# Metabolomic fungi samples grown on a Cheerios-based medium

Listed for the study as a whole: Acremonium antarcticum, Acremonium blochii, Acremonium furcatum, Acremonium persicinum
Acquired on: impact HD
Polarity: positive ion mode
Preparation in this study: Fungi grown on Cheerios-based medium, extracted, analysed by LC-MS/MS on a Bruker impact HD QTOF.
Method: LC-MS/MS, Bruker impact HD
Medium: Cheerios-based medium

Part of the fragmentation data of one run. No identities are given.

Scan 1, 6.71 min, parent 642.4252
<pre>
133.0873 : 1;
477.3216 : 1;
639.3844 : 1;
640.3901 : 1;
642.4254 : 100
</pre>

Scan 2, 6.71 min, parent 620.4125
<pre>
133.0869 : 1;
620.4127 : 100
</pre>

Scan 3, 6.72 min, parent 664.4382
<pre>
123.0424 : 7;
137.0589 : 6;
181.0859 : 3;
193.0826 : 4;
197.0787 : 5;
209.0807 : 4;
211.0935 : 5;
249.1100 : 4;
251.1248 : 4;
255.1231 : 3;
293.1328 : 4;
307.1528 : 14;
309.1666 : 5;
329.1599 : 5;
337.1639 : 4;
341.1608 : 6;
345.1542 : 4;
363.1809 : 4;
363.2411 : 4;
477.3227 : 5;
598.3956 : 8;
598.9031 : 9;
620.4126 : 61;
620.9125 : 36;
621.4166 : 18;
661.4877 : 8;
662.4216 : 4;
664.4351 : 100
</pre>

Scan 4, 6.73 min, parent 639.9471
<pre>
123.0445 : 11;
209.0794 : 11;
219.0658 : 17;
233.0821 : 18;
237.1104 : 17;
261.0777 : 23;
263.0920 : 27;
279.0870 : 47;
307.0844 : 45;
317.1409 : 28;
325.0929 : 22;
325.1605 : 12;
335.1517 : 19;
363.2693 : 21;
364.2665 : 12;
381.1548 : 21;
381.2719 : 22;
391.2139 : 14;
423.2816 : 17;
441.3004 : 13;
477.3171 : 70;
478.3243 : 14;
553.4188 : 11;
598.3992 : 100;
598.8984 : 57;
599.4018 : 22;
637.4156 : 12;
637.4775 : 29
</pre>

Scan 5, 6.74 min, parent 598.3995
<pre>
133.0874 : 1;
144.0777 : 1;
598.3997 : 100
</pre>

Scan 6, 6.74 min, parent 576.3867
<pre>
133.0869 : 1;
576.3869 : 100
</pre>

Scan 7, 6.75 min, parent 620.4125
<pre>
123.0409 : 5;
137.0572 : 5;
197.0806 : 5;
209.0800 : 5;
223.0987 : 5;
291.1253 : 5;
293.1212 : 9;
309.1175 : 6;
313.1606 : 4;
321.1146 : 5;
327.1256 : 6;
329.1601 : 4;
339.1276 : 6;
365.1944 : 4;
367.1929 : 7;
377.1728 : 5;
383.1876 : 8;
395.1915 : 5;
455.9858 : 4;
477.9919 : 6;
540.0056 : 23;
558.0116 : 7;
576.3865 : 44;
576.8888 : 19;
577.3937 : 11;
617.4736 : 10;
618.4719 : 8;
620.4112 : 100
</pre>

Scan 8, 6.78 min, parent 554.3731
<pre>
123.0430 : 1;
181.0851 : 1;
195.1000 : 1;
554.3733 : 100
</pre>

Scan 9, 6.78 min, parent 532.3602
<pre>
133.0874 : 1;
532.3605 : 100
</pre>

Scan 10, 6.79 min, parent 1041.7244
<pre>
399.1997 : 2;
403.1971 : 1;
572.3976 : 1;
658.4276 : 1;
663.4075 : 12;
664.4129 : 5;
665.4153 : 1;
953.6722 : 1;
954.6792 : 1;
1041.7242 : 100
</pre>

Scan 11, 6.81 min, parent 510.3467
<pre>
89.0609 : 1;
109.1020 : 1;
123.0425 : 1;
133.0875 : 1;
181.0848 : 1;
195.1001 : 1;
209.0790 : 1;
221.1175 : 1;
237.1128 : 1;
267.1206 : 1;
510.3470 : 100
</pre>

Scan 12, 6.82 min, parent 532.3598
<pre>
121.0615 : 9;
123.0438 : 29;
123.0833 : 10;
137.0582 : 24;
155.0706 : 9;
179.0684 : 11;
181.0843 : 11;
183.0652 : 13;
193.0866 : 13;
195.1001 : 18;
197.0822 : 25;
209.0791 : 14;
211.0954 : 18;
235.1306 : 9;
237.1134 : 17;
251.1276 : 9;
253.1051 : 10;
255.1206 : 27;
267.1226 : 19;
281.1369 : 10;
327.1804 : 9;
329.1581 : 9;
403.1923 : 8;
529.2587 : 9;
529.4194 : 17;
530.4326 : 10;
530.4694 : 10;
532.3639 : 100
</pre>
